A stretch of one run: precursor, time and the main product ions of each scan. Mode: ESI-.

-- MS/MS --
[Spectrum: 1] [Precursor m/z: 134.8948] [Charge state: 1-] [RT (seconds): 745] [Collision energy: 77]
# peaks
99.926/10,
134.895/100

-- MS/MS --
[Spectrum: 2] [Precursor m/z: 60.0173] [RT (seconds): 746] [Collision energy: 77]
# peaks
59.014/1,
60.017/100

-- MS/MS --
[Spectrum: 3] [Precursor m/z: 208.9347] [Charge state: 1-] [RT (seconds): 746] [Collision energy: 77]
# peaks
59.803/89,
59.984/89,
74.864/95,
84.481/82,
84.649/99,
145.776/87,
180.603/100

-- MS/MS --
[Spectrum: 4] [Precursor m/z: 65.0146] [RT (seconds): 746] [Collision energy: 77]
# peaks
48.091/5,
65.015/100

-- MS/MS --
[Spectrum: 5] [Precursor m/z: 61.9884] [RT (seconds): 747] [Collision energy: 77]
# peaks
45.994/7,
61.988/100

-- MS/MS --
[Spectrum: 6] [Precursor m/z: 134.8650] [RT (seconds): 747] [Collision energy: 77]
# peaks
49.074/6,
63.018/6,
99.926/78,
134.866/100

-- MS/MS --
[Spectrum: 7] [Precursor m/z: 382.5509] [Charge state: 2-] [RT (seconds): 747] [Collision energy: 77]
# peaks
96.970/21,
134.047/100,
158.925/28,
174.980/10,
211.002/15,
272.958/12,
339.079/28,
357.090/18,
419.046/15,
686.144/18

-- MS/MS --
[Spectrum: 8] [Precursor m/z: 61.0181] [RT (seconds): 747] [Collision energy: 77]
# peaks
61.018/100

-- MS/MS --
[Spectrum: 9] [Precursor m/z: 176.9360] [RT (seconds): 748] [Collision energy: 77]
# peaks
54.029/2,
78.959/100,
158.925/14,
160.077/2,
176.936/7

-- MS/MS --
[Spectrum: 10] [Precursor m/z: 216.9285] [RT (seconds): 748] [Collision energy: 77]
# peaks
59.014/73,
78.959/100,
96.970/73,
174.993/18,
199.851/5

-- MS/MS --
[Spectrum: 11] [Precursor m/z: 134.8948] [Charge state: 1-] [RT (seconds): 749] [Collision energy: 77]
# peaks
99.926/12,
134.895/100

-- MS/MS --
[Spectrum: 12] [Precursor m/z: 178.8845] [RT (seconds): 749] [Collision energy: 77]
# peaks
62.964/1,
78.959/100,
96.970/12,
178.885/21

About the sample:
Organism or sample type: Escherichia coli
Mass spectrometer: Thermo Orbitrap Exploris 240
Dose: 4x MIC
Strain: clinical isolate
Time: 4 h
Material: bacterial cell pellet
Project: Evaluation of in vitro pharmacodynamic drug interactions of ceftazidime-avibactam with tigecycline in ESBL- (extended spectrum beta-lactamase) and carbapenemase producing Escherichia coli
